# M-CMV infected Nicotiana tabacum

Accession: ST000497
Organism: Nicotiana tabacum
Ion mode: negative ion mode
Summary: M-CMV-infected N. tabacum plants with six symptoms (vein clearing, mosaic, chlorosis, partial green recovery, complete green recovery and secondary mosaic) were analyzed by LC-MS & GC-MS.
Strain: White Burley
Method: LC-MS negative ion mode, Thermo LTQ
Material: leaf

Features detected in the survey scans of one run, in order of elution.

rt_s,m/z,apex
34,191.0,1.3e6
34,95.1,1.4e5
34,382.6,4.5e4
34,173.0,1.0e5
35,288.9,7.2e4
36,274.1,9.5e3
36,132.9,4.1e6
36,194.8,5.0e5
36,117.1,2.5e5
36,230.9,1.7e5
36,115.1,1.1e5
36,266.9,1.0e5
36,292.7,5.7e4
36,259.1,4.8e4
36,275.1,3.3e4
36,357.0,3.1e4
36,266.3,2.7e4
36,454.8,1.4e4
36,393.0,1.3e4
36,364.7,1.3e4
36,328.7,1.1e4
36,552.6,9.2e3
36,488.6,7.0e3
36,145.0,1.4e5
36,103.0,8.4e4
36,203.0,1.7e4
36,206.9,1.4e4
36,364.1,1.2e4
36,301.1,8.9e3
36,305.0,7.4e3
37,244.0,2.2e4
37,386.8,1.7e4
37,143.0,7.3e3
37,146.0,2.9e5
37,192.1,6.0e4
37,193.1,2.0e4
37,333.1,1.9e4
37,233.0,1.5e4
37,405.0,1.2e4
37,231.9,1.1e4
37,307.0,9.3e3
37,360.1,8.2e3
37,241.1,8.0e3
37,347.0,7.0e3
38,97.0,8.7e5
38,135.0,6.3e5
38,98.9,2.8e5
38,208.9,1.8e5
38,196.9,5.8e4
38,171.0,5.2e4
38,81.0,4.9e4
38,105.0,3.7e4
38,109.0,2.4e4
38,210.9,2.1e4
38,175.0,2.0e4
38,110.9,1.9e4
38,269.1,1.8e4
38,83.0,1.7e4
38,271.1,1.7e4
38,264.9,1.6e4
38,153.0,1.5e4
38,220.1,1.4e4
38,182.1,1.4e4
38,151.0,1.2e4
38,184.0,1.1e4
38,201.1,8.0e3
38,270.2,7.8e3
38,253.0,2.9e4
38,234.9,2.7e4
38,198.0,1.5e4
38,308.9,1.4e4
38,245.0,1.2e4
38,284.9,1.1e4
38,167.0,1.1e4
38,247.0,9.6e3
38,382.8,7.9e3
38,310.9,7.5e3
38,384.0,6.9e3
38,235.9,3.1e4
38,236.9,2.2e4
38,137.9,2.1e4
38,336.8,1.5e4
38,436.9,1.2e4
38,309.9,9.8e3
38,237.9,9.6e3
38,254.0,9.1e3
38,335.8,9.1e3
38,239.0,7.2e3
38,439.8,7.1e3
38,334.9,7.0e3
39,464.8,1.7e4
39,360.9,1.2e4
39,463.9,1.2e4
39,437.8,1.1e4
39,438.8,9.9e3
39,337.9,9.1e3
39,538.6,8.9e3
39,539.8,7.7e3
39,398.4,7.1e3
39,163.0,3.2e5
